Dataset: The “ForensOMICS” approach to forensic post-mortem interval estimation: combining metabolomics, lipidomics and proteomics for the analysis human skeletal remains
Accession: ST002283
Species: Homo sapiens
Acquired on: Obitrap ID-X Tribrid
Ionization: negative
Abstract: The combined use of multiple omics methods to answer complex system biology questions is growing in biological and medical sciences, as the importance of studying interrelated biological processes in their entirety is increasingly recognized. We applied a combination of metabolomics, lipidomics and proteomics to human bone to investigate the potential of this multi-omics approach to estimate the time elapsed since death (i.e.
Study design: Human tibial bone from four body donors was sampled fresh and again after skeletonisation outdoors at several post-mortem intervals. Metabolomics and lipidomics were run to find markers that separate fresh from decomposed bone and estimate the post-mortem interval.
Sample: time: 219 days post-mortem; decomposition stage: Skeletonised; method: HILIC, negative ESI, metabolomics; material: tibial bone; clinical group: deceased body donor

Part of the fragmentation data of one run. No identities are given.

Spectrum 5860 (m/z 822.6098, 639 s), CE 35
104.937  399
114.970  309
130.161  364
405.477  446
486.733  476
564.848  444
776.710  999

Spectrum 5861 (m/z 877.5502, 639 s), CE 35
158.974  42
609.508  48
627.517  52
699.557  999
741.605  811
831.654  731

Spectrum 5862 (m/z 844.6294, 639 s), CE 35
104.893  302
105.976  261
132.101  291
354.020  406
369.942  398
411.224  409
423.043  478
462.431  403
516.107  413
525.752  524
538.082  409
627.516  999
681.041  440
693.704  456
783.944  490
798.513  482
822.965  419

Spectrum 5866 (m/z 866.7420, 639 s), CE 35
197.997  33
213.781  38
274.060  35
311.826  38
347.110  36
391.356  39
498.411  75
688.484  119
802.574  50
817.151  37
820.583  999
820.735  484
857.695  39

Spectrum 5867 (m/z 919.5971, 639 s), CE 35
100.933  32
158.974  42
609.506  50
741.604  999
873.700  297

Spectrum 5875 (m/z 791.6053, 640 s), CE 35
101.930  58
158.967  73
181.891  76
320.944  95
558.206  94
572.030  108
576.086  96
609.504  109
627.517  297
655.549  999
745.598  793

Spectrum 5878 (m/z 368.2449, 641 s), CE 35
68.027  261
100.077  294
104.852  360
113.062  329
156.997  309
169.820  291
179.018  347
199.044  327
224.076  910
233.746  307
296.096  599
324.091  999

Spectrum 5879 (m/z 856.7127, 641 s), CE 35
99.123  74
101.110  74
197.898  137
346.971  145
429.846  169
498.415  245
570.805  149
680.889  154
820.736  999

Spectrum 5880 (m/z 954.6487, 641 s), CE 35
101.074  31
176.926  37
414.110  43
443.985  31
776.547  64
777.542  394
819.580  166
885.216  33
891.633  61
908.859  34
909.645  999

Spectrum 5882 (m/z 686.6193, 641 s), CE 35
88.951  294
101.122  300
109.898  339
111.009  332
313.998  355
321.122  308
462.289  348
487.005  393
508.322  999
524.660  309
550.027  342
591.230  380
600.267  389
640.422  807
686.617  399

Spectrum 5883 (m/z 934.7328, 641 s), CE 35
99.083  85
104.858  142
112.985  165
138.066  293
149.998  137
209.233  157
213.964  148
220.127  143
223.285  133
388.294  358
430.305  999
656.535  534
898.760  430

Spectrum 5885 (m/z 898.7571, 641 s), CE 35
100.953  99
104.926  90
119.988  144
124.126  174
138.067  283
153.077  176
229.817  180
246.276  172
345.306  156
388.294  985
430.306  999
447.073  198
656.537  456

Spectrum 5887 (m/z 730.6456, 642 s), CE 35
102.936  82
104.908  96
196.064  80
230.968  99
335.385  92
338.377  87
447.279  134
462.288  999
543.703  81
552.338  883
594.385  641
645.635  100
684.436  985
721.051  87

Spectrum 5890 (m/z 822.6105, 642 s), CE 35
89.939  430
107.005  560
112.920  537
245.921  792
249.275  880
302.873  999
309.074  886
330.931  712
354.185  800
408.169  786
439.889  779
497.050  982
517.129  850
523.823  847
587.698  956
755.486  840

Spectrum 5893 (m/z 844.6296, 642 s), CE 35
94.861  375
97.124  412
101.080  480
104.855  389
113.036  470
123.907  641
126.127  624
183.151  688
193.191  611
198.988  652
222.265  636
382.433  642
409.998  841
432.194  668
759.615  999

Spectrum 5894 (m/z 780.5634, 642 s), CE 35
104.874  434
104.878  549
111.053  482
122.973  604
128.830  540
133.021  524
160.040  750
165.166  753
202.991  710
212.192  729
265.293  698
424.664  999
466.479  849
542.140  977
543.519  775

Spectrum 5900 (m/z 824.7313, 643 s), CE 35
92.952  44
94.963  52
98.955  46
104.016  58
118.994  56
123.038  65
164.916  81
194.925  96
219.808  80
227.200  234
241.216  404
403.712  90
594.416  102
630.283  98
645.436  102
760.526  126
762.503  156
778.536  999

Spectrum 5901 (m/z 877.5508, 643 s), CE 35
609.508  59
627.518  50
699.557  999
741.605  784
831.654  603

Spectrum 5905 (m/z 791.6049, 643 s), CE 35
87.027  46
92.003  44
92.972  39
98.907  48
109.954  53
151.842  68
162.847  71
176.831  80
384.889  94
508.236  101
527.323  89
567.626  86
627.517  323
655.549  999
699.560  152
745.397  206
745.600  737

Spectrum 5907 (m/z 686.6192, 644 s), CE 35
104.881  320
104.885  288
128.138  288
167.213  325
219.008  304
468.376  325
508.326  999
640.420  430
675.222  356

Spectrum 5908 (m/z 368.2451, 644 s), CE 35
84.914  388
105.926  375
154.025  366
209.767  364
224.076  532
287.079  364
296.096  574
300.186  404
306.217  356
324.092  999

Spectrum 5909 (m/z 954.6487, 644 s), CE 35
110.995  32
170.168  34
174.028  35
296.029  37
298.173  39
428.176  52
567.271  41
776.551  62
777.543  335
819.583  163
891.624  66
909.646  999

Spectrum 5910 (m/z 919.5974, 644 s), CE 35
100.933  51
158.974  55
609.507  38
627.518  32
741.604  999
873.700  373

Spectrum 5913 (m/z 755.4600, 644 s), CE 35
98.851  99
104.943  108
117.953  118
163.898  199
256.929  170
266.764  208
296.733  163
555.608  200
577.358  891
619.402  436
694.823  195
705.024  184
709.454  999
709.610  276

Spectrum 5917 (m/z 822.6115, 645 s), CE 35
90.962  450
100.933  591
104.869  536
176.097  625
182.938  632
191.995  684
313.247  796
320.985  809
321.660  688
373.334  776
462.167  895
712.844  999
753.194  813
803.944  812

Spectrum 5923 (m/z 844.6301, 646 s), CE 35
112.116  240
229.910  307
436.961  331
453.304  332
526.523  349
547.629  342
627.519  999
627.675  414
696.224  344
758.311  414

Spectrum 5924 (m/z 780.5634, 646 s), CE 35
91.087  422
96.132  618
132.943  728
142.055  637
178.981  999
179.140  689
211.093  727
222.198  742
246.226  840
293.775  760
376.747  862

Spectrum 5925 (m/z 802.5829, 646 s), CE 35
94.879  340
102.038  507
103.916  383
124.905  464
132.850  497
143.023  601
180.959  677
261.008  786
266.726  677
297.278  711
304.058  750
314.988  792
409.831  745
414.847  683
441.024  858
627.518  969
717.562  999

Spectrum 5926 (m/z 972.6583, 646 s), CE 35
125.078  46
201.952  67
211.064  73
265.830  68
304.248  84
602.899  80
687.485  97
776.548  419
794.557  999
836.608  94
908.645  221

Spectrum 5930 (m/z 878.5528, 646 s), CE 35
100.933  36
610.510  44
699.557  168
700.560  999
741.605  110
742.606  799
832.656  892

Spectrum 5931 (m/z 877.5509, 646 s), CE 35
158.974  44
609.507  54
627.517  54
699.557  999
741.604  779
831.653  737

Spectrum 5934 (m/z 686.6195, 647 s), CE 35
115.137  211
145.158  238
322.399  209
480.296  274
502.361  218
508.325  475
640.422  999

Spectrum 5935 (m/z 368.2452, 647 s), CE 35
116.913  286
224.075  548
266.142  298
268.065  389
296.097  825
324.091  999

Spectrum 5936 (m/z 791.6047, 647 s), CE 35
106.878  46
108.107  43
112.941  39
128.854  54
154.071  70
170.052  56
188.904  66
246.162  68
287.751  70
310.689  71
473.503  70
474.056  67
505.203  74
509.689  72
511.014  72
570.475  81
587.528  79
609.508  118
627.517  291
655.338  81
655.549  999
673.550  77
699.558  86
745.398  136
745.600  700
785.802  75

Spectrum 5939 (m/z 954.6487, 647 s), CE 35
101.075  40
128.929  35
144.012  34
153.965  36
227.835  41
236.205  39
317.996  47
427.481  37
742.095  44
777.541  317
819.582  200
909.646  999

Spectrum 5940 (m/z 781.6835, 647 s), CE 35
90.915  430
101.108  520
102.110  510
111.141  535
114.857  728
130.012  622
217.881  849
289.296  920
297.256  999
544.048  902

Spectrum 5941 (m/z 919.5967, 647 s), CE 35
100.933  43
609.507  36
627.516  31
741.604  999
873.700  333

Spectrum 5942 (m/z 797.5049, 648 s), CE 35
91.870  67
104.911  85
136.969  125
245.250  150
281.893  159
397.377  193
519.943  169
598.529  177
619.405  999
751.501  682
786.194  175
786.370  167

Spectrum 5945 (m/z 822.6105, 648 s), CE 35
107.928  716
133.874  701
186.241  902
452.477  999

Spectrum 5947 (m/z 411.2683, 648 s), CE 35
65.517  140
65.628  176
66.050  144
78.918  320
110.291  165
173.409  999
344.270  150
